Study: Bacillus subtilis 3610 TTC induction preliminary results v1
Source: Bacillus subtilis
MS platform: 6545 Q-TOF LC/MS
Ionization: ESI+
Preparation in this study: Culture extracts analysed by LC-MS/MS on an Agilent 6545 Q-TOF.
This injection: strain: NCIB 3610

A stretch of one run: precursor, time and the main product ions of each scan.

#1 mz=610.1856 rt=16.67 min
73.0469|133
149.0448|68
221.0842|312
281.0510|148
355.0701|1000
355.1047|102
355.1189|53
371.1019|63
400.9859|48
415.0370|86
489.0535|56
520.4368|87
521.4387|43
577.1266|84
610.1852|576

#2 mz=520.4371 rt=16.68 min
57.0705|140
73.0477|54
107.0492|47
149.0470|41
149.0603|55
177.0548|1000
177.0796|86
177.0919|42
221.0834|187
233.1175|129
281.0522|117
355.0702|805
355.1062|70
415.0339|53
489.0535|63

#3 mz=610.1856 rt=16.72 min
73.0477|41
149.0452|66
221.0847|223
281.0519|187
355.0705|1000
355.1030|90
355.1203|56
371.1012|45
415.0362|67
577.1272|65
610.1849|472

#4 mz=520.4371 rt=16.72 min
57.0698|127
177.0551|570
177.0798|47
221.0842|117
233.1186|103
281.0528|151
285.0088|51
299.0656|64
355.0711|1000
355.1046|109
371.1020|57
400.9875|43
415.0363|98
489.0575|45

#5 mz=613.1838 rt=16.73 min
57.0706|83
71.0867|75
73.0467|245
107.0489|63
149.0447|235
177.0551|332
221.0845|364
222.0877|189
223.0829|311
224.0854|99
281.0509|184
283.0475|146
283.0568|132
299.0576|84
335.2594|73
343.0175|67
355.0676|606
355.0896|67
355.1047|70
356.0723|604
356.0932|140
356.1115|59
357.0699|783
357.0953|110
358.0693|1000
358.0992|118
374.1050|81
402.9808|91
416.0415|76
417.0306|68
418.0421|57
492.0564|107
577.1232|74
580.1257|123
610.1853|296
613.1820|635

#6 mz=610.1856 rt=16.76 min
73.0469|86
149.0453|62
221.0848|258
281.0513|183
355.0705|1000
355.1031|90
371.1011|60
400.9841|42
415.0375|74
577.1255|48
610.1849|466

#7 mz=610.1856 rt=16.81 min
73.0469|84
149.0450|55
221.0846|224
281.0513|130
355.0704|1000
355.1058|96
371.1012|42
415.0376|74
489.0562|46
577.1261|44
610.1854|415

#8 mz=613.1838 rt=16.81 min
73.0470|58
149.0443|113
221.0844|335
222.0846|69
223.0817|55
281.0514|206
282.0503|50
283.0473|78
284.0503|82
285.0087|68
299.0622|47
355.0704|1000
355.1226|52
356.0709|287
356.1031|43
357.0693|312
357.0950|65
358.0691|319
371.0998|59
415.0372|97
489.0551|98
577.1257|92
580.1282|48
610.1849|660
610.2079|129
613.1860|239

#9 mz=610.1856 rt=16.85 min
73.0471|67
149.0448|60
221.0844|248
281.0511|158
355.0705|1000
371.1020|47
400.9846|44
415.0370|65
577.1292|50
610.1845|424

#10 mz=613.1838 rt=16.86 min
149.0446|56
221.0842|278
222.0830|52
223.0830|106
224.0855|47
281.0520|143
282.0517|54
283.0481|90
285.0114|51
355.0708|1000
355.1050|102
356.0721|243
357.0684|231
358.0682|265
371.1024|42
415.0378|86
489.0560|68
580.1247|50
610.1840|388
613.1833|273

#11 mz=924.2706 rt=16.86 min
73.0472|47
221.0838|106
222.0837|53
223.0642|54
281.0502|181
285.0124|56
297.0832|61
299.0593|58
355.0703|385
355.0989|50
356.0700|108
357.0681|153
358.0686|117
371.1009|1000
371.1235|131
371.1396|84
371.1568|46
429.0911|288
445.1207|396
445.1523|42
492.0543|49
503.1062|122
519.1393|126
610.1824|79
613.1843|253
613.2257|41
889.2286|80
924.2706|211

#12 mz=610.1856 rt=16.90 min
73.0472|74
149.0450|55
221.0848|243
281.0518|147
355.0709|1000
355.1057|85
371.1028|47
415.0377|59
489.0561|50
577.1262|47
610.1854|476

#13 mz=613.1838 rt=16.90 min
73.0471|56
149.0452|66
221.0844|268
221.1023|41
222.0853|77
223.0842|49
239.0955|41
281.0511|202
285.0087|52
299.0611|41
355.0700|1000
355.1036|94
356.0721|206
357.0690|260
358.0695|229
371.1021|48
400.9875|45
415.0350|88
489.0583|48
577.1285|68
610.1857|447
613.1826|291

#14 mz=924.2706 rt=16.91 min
73.0462|43
149.0449|58
221.0851|83
222.0852|56
223.0628|183
281.0516|176
297.0822|102
299.0618|40
341.0124|47
355.0716|547
355.0947|78
356.0714|149
357.0690|160
358.0707|158
371.1015|1000
371.1382|114
415.0375|56
429.0900|426
429.1245|55
445.1194|611
445.1489|85
503.1097|93
519.1398|108
610.1813|83
613.1848|216
889.2315|118
924.2709|324

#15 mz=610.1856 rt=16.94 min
73.0472|81
221.0848|253
281.0522|145
355.0707|1000
355.1064|88
371.1027|45
415.0369|58
610.1850|485

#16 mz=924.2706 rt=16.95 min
73.0468|55
149.0451|55
221.0847|135
223.0648|156
281.0515|137
297.0824|57
355.0703|1000
355.1074|85
371.1021|660
415.0390|77
429.0894|407
429.1277|40
445.1209|344
445.1484|54
489.0571|40
503.1073|82
519.1385|66
577.1285|53
610.1853|322
889.2341|58
924.2723|153

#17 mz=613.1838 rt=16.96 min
73.0474|172
91.0570|128
149.0450|214
221.0847|235
222.0856|212
223.0640|144
223.0825|234
224.0809|204
247.2407|80
281.0514|223
282.0501|110
283.0493|115
287.0035|76
301.0610|73
355.0717|1000
355.0957|139
356.0713|934
356.1009|120
357.0676|928
357.1021|104
358.0686|644
371.1028|858
371.1356|78
374.1018|64
402.9783|130
403.9839|74
418.0361|70
429.0906|287
429.1133|72
445.1183|557
503.1024|66
519.1326|104
519.1450|91
580.1238|196
610.1851|183
613.1829|885

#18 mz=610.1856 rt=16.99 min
73.0471|68
149.0447|74
221.0849|285
281.0518|139
355.0703|1000
355.1048|89
355.1217|54
371.1006|58
400.9851|42
415.0367|85
489.0546|66
577.1275|59
610.1856|426

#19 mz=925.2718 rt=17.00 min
73.0472|51
149.0457|114
221.0852|205
223.0647|99
281.0515|152
282.0528|53
285.0120|52
295.1035|45
297.0818|62
355.0704|1000
355.1086|88
356.0712|160
371.1011|579
371.1362|67
372.1031|310
372.1293|43
429.0885|169
430.0890|251
445.1207|277
446.1199|266
503.1073|52
504.1086|62
520.1392|90
577.1241|69
610.1851|286
890.2379|49
925.2718|189

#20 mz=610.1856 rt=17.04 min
73.0472|102
149.0448|56
221.0849|253
281.0519|148
355.0706|1000
355.0891|131
355.1082|80
371.1026|41
415.0359|68
489.0560|47
577.1259|67
610.1849|533

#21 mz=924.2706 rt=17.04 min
73.0472|51
149.0449|41
221.0856|124
223.0639|100
281.0520|127
297.0842|93
355.0706|1000
355.1061|88
355.1198|49
371.1017|899
371.1399|79
372.1033|48
415.0385|52
429.0891|396
445.1208|521
445.1609|47
503.1055|97
519.1408|66
610.1843|172
889.2346|78
924.2688|235

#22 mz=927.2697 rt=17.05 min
149.0451|65
221.0833|102
223.0644|168
281.0512|77
297.0821|123
299.0793|73
355.0699|575
356.0706|171
357.0689|192
358.0668|140
371.1016|1000
371.1387|87
372.1021|300
372.1205|69
373.1006|239
374.0977|89
429.0898|584
430.0919|223
431.0848|168
432.0898|131
445.1212|726
445.1630|84
446.1191|323
446.1399|69
447.1192|302
448.1169|114
503.1034|170
506.1069|78
519.1411|102
520.1421|126
521.1459|70
522.1387|98
889.2301|127
892.2344|87
924.2704|403
927.2719|257

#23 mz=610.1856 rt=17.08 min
73.0468|66
149.0446|72
221.0843|215
281.0512|194
285.0105|41
355.0702|1000
355.1059|92
371.1002|73
415.0359|53
489.0579|65
577.1286|55
610.1859|425

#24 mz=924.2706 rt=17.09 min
73.0466|56
149.0447|48
221.0844|140
223.0636|84
281.0519|146
297.0826|66
341.0171|41
355.0704|777
355.1123|65
371.1018|1000
371.1386|84
429.0900|461
429.1295|45
445.1204|473
445.1574|42
489.0523|48
503.1060|84
519.1379|89
577.1249|52
610.1850|189
651.1453|42
889.2316|71
924.2707|204

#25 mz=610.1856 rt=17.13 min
73.0476|74
221.0843|219
281.0515|155
355.0703|1000
355.1055|93
371.1034|62
415.0382|45
489.0526|48
577.1254|77
610.1855|445

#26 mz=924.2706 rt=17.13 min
73.0467|53
221.0854|134
223.0636|80
281.0520|155
297.0833|75
355.0704|645
355.1086|67
371.1020|1000
371.1407|94
429.0891|434
445.1208|489
445.1590|47
489.0545|55
503.1037|64
519.1395|65
577.1316|66
610.1862|171
889.2326|73
924.2690|241

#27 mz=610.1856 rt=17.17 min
73.0471|96
149.0460|122
221.0855|304
281.0506|231
285.0104|45
299.0606|42
355.0703|1000
355.1054|108
356.0717|65
371.1024|105
415.0404|85
489.0564|49
577.1262|74
610.1846|688

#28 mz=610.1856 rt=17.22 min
73.0464|111
149.0437|111
221.0844|282
281.0521|217
299.0600|56
355.0711|1000
355.1069|82
355.1241|48
371.1016|82
400.9863|88
415.0372|74
489.0560|86
495.2647|140
551.3322|195
577.1278|78
607.3931|645
608.3986|51
610.1830|306

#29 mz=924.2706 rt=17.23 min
149.0430|66
197.0826|44
221.0854|229
221.0997|61
223.0645|107
281.0506|161
297.0821|51
299.0616|66
341.0196|54
355.0304|43
355.0696|1000
355.1042|96
355.1232|56
371.1023|731
371.1325|70
415.0374|53
429.0891|531
429.1268|59
445.1203|472
445.1493|52
489.0536|52
503.1104|77
519.1407|65
577.1265|97
607.3950|49
610.1649|64
610.1889|284
610.2136|65
663.4531|254
663.4821|59
889.2370|101
924.2685|255

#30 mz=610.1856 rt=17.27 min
73.0465|90
201.1620|44
221.0848|272
281.0525|261
299.0623|79
355.0704|1000
355.1055|80
355.1189|53
371.1000|47
400.9884|63
415.0328|41
495.2664|253
495.2804|56
551.3300|427
551.3716|56
577.1252|62
607.3923|899
610.1829|267
